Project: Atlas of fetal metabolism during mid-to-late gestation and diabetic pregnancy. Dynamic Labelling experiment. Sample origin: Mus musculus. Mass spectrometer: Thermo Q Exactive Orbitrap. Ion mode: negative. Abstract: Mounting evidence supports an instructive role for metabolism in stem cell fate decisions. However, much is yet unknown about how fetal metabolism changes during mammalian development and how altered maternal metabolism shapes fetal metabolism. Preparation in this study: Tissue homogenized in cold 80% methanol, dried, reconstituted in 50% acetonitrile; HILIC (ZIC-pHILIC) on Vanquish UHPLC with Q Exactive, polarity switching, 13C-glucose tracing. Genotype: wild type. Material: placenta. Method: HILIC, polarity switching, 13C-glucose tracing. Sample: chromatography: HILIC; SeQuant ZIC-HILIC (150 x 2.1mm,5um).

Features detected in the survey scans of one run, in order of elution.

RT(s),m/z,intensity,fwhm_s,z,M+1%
476,337.0546,4.0e4,17,-,-
476,382.9652,3.0e4,14,-,-
476,448.1116,2.4e4,30,-,-
476,383.1183,1.5e4,24,-,-
476,425.1289,1.5e4,30,-,-
476,94.9761,1.4e4,46,-,-
480,172.9566,1.1e5,50,-,-
480,232.0094,1.1e5,17,-,-
480,120.9794,1.0e5,17,-,-
480,192.0168,7.8e4,17,-,-
480,326.8506,7.2e4,21,-,-
480,154.9460,7.2e4,56,-,-
480,244.9049,6.6e4,24,-,-
480,426.1606,4.4e4,14,-,-
480,130.0608,4.3e4,17,-,-
480,448.7880,3.3e4,14,-,-
480,455.1527,3.1e4,14,-,-
480,366.8427,2.4e4,17,-,-
483,221.0655,1.4e5,27,-,-
483,666.0101,1.2e5,14,-,-
483,113.0230,1.0e5,34,-,-
483,681.9836,7.9e4,14,-,-
483,427.0409,7.7e4,17,-,-
483,651.0941,5.6e4,14,-,-
483,650.0362,4.5e4,17,-,-
483,703.9659,4.3e4,14,-,-
483,281.2478,2.2e4,316,-,-
483,151.5192,2.2e4,14,-,-
483,281.0871,2.1e4,14,-,-
487,103.0387,1.1e5,27,-,-
487,299.9049,1.1e5,17,-,-
487,341.1077,8.2e4,24,-,-
487,233.9330,8.0e4,16,-,-
487,396.1133,7.9e4,23,-,-
487,243.0475,6.4e4,24,-,-
487,635.1199,5.6e4,17,-,-
487,140.0034,5.6e4,16,-,-
487,339.8971,5.6e4,13,-,-
487,239.0333,4.1e4,21,-,-
487,612.0922,3.4e4,14,-,-
487,588.0737,2.9e4,14,-,-
487,246.1449,2.7e4,21,-,-
487,122.0233,2.0e4,24,-,-
487,213.0768,1.7e4,46,-,-
490,217.9591,1.5e5,20,-,-
490,233.0768,1.4e5,20,-,-
490,198.0525,1.3e5,17,-,-
490,283.9312,1.0e5,20,-,-
490,378.9233,7.1e4,16,-,-
490,202.0709,6.8e4,27,-,-
490,769.0735,6.0e4,13,-,-
490,226.9594,5.5e4,20,-,-
490,168.9893,5.5e4,24,-,-
490,195.9770,4.9e4,20,-,-
490,323.9234,4.2e4,20,-,-
490,785.0470,4.1e4,13,-,-
490,295.8890,4.0e4,16,-,-
490,404.1030,3.1e4,17,-,-
490,377.0846,2.6e4,17,-,-
490,188.0341,2.5e4,56,-,-
490,144.0441,2.2e4,62,-,-
490,275.1241,1.9e4,14,-,-
490,186.1122,1.7e4,905,-,-
490,150.0004,1.4e4,43,-,-
490,127.0386,1.2e4,43,-,-
493,217.9880,1.7e5,16,-,-
493,140.0046,1.2e5,19,-,-
493,201.9850,1.2e5,23,-,-
493,362.9495,1.0e5,16,-,-
493,481.9864,9.4e4,16,-,-
493,295.9655,8.9e4,16,-,-
493,260.0880,8.5e4,20,-,-
493,194.9046,7.9e4,24,-,-
493,138.9787,7.0e4,26,-,-
493,604.9952,6.6e4,13,-,-
493,346.9754,6.2e4,16,-,-
493,278.0332,5.0e4,27,-,-
493,460.0045,4.8e4,13,-,-
493,267.9572,4.6e4,23,-,-
493,503.9685,4.6e4,13,-,-
493,626.9773,4.4e4,13,-,-
493,402.9420,4.2e4,13,-,-
493,239.9668,3.4e4,16,-,-
493,485.9582,3.3e4,16,-,-
493,469.9841,3.2e4,13,-,-
493,331.0708,2.7e4,26,-,-
493,228.0269,2.2e4,16,-,-
493,187.0602,2.1e4,30,-,-
493,148.0422,2.1e4,29,-,-
493,199.0601,1.8e4,53,-,-
493,185.1170,1.7e4,56,-,-
493,177.0392,1.6e4,13,-,-
493,133.0505,1.5e4,60,-,-
493,168.0571,1.3e4,60,-,-
496,219.0611,1.7e5,16,-,-
496,290.9669,1.7e5,19,-,-
496,351.0984,1.6e5,16,-,-
496,115.0020,1.5e5,19,-,-
496,279.9151,1.3e5,20,-,-
496,589.0212,1.1e5,13,-,-
496,263.9412,9.8e4,19,-,-
496,444.0304,8.9e4,13,-,-
496,466.0121,8.8e4,16,-,-
496,241.9591,8.4e4,19,-,-
496,231.0264,6.7e4,16,-,-
496,78.9552,6.3e4,23,-,-
496,141.0076,6.3e4,19,-,-
496,221.0591,5.7e4,13,-,-
496,210.9855,5.4e4,23,-,-
496,246.0722,5.0e4,16,-,-
496,201.0506,4.0e4,16,-,-
496,103.0023,3.9e4,72,-,-
496,194.9957,3.1e4,23,-,-
496,297.9256,3.0e4,16,-,-
496,228.0616,2.9e4,16,-,-
496,368.0502,2.8e4,30,-,-
496,189.0761,2.4e4,53,-,-
496,337.0768,2.3e4,13,-,-
496,329.0543,2.1e4,16,-,-
496,106.5057,2.0e4,13,-,-
496,125.8988,1.8e4,97,-,-
496,392.0119,1.7e4,13,-,-
496,241.2163,1.7e4,618,-,-
496,280.0124,1.7e4,20,-,-
496,386.9680,1.7e4,29,-,-
496,122.0345,1.5e4,47,-,-
496,102.0264,1.3e4,27,-,-
500,219.9770,1.5e5,16,-,-
500,275.9437,1.4e5,16,-,-
500,266.0873,1.2e5,20,-,-
500,400.9882,8.8e4,10,-,-
500,422.9705,8.3e4,10,-,-
500,545.9790,7.2e4,13,-,-
500,105.0179,5.4e4,29,-,-
500,319.9074,5.1e4,16,-,-
500,163.0234,4.3e4,26,-,-
500,96.9643,3.8e4,23,-,-
500,281.9518,3.5e4,20,-,-
500,316.0427,3.3e4,16,-,-
500,215.0550,1.6e4,20,-,-
500,201.0758,1.4e4,40,-,-
503,357.9464,8.5e4,20,-,-
503,622.0669,6.4e4,20,-,-
503,395.9019,5.5e4,16,-,-
503,303.9336,4.5e4,29,-,-
503,355.0402,2.5e4,13,-,-
503,348.9696,2.5e4,13,-,-
503,439.8661,2.3e4,13,-,-
503,361.9178,2.0e4,16,-,-
506,379.9281,9.7e4,20,-,-
506,174.9167,3.7e4,39,-,-
506,515.8602,3.3e4,23,-,-
506,493.8789,2.6e4,13,-,-
506,152.9344,2.3e4,16,-,-
506,90.0264,2.3e4,39,-,-
506,635.8189,2.0e4,16,-,-
506,537.8423,1.7e4,13,-,-
506,95.0237,1.4e4,26,-,-
506,169.1221,1.3e4,707,-,-
510,140.9159,1.3e5,23,-,-
510,292.9225,1.1e5,16,-,-
510,134.9240,9.5e4,26,-,-
510,98.9724,8.9e4,23,-,-
510,232.9012,8.5e4,20,-,-
510,746.2817,7.9e4,16,-,-
510,136.0228,7.8e4,26,-,-
510,158.9238,7.2e4,26,-,-
510,72.9917,7.1e4,30,-,-
510,252.9721,6.9e4,19,-,-
510,296.1217,6.5e4,16,-,-
510,330.8783,5.7e4,16,-,-
510,472.8185,5.7e4,19,-,-
510,477.9046,4.5e4,20,-,-
510,372.1162,4.3e4,13,-,-
510,499.8867,3.9e4,19,-,-
510,326.9875,3.7e4,13,-,-
510,285.0485,3.1e4,13,-,-
510,80.0104,3.1e4,145,-,-
510,597.8630,3.0e4,16,-,-
510,619.8450,2.8e4,16,-,-
510,232.1292,2.8e4,26,-,-
510,334.8497,2.7e4,19,-,-
510,613.8375,2.2e4,13,-,-
510,374.8417,2.2e4,23,-,-
510,156.9474,2.2e4,19,-,-
510,401.9103,2.2e4,19,-,-
510,214.8907,1.6e4,13,-,-
510,418.8056,1.6e4,16,-,-
510,118.0123,1.4e4,16,-,-
510,516.7818,1.3e4,13,-,-
513,174.9456,1.3e5,39,-,-
513,136.9607,1.3e5,26,-,-
513,220.8986,1.0e5,29,-,-
513,434.8626,9.3e4,16,-,-
513,456.8448,8.6e4,19,-,-
513,265.0418,8.1e4,29,-,-
513,236.8727,7.8e4,26,-,-
513,352.8601,7.7e4,19,-,-
513,254.9123,7.6e4,16,-,-
513,356.9982,7.3e4,13,-,-
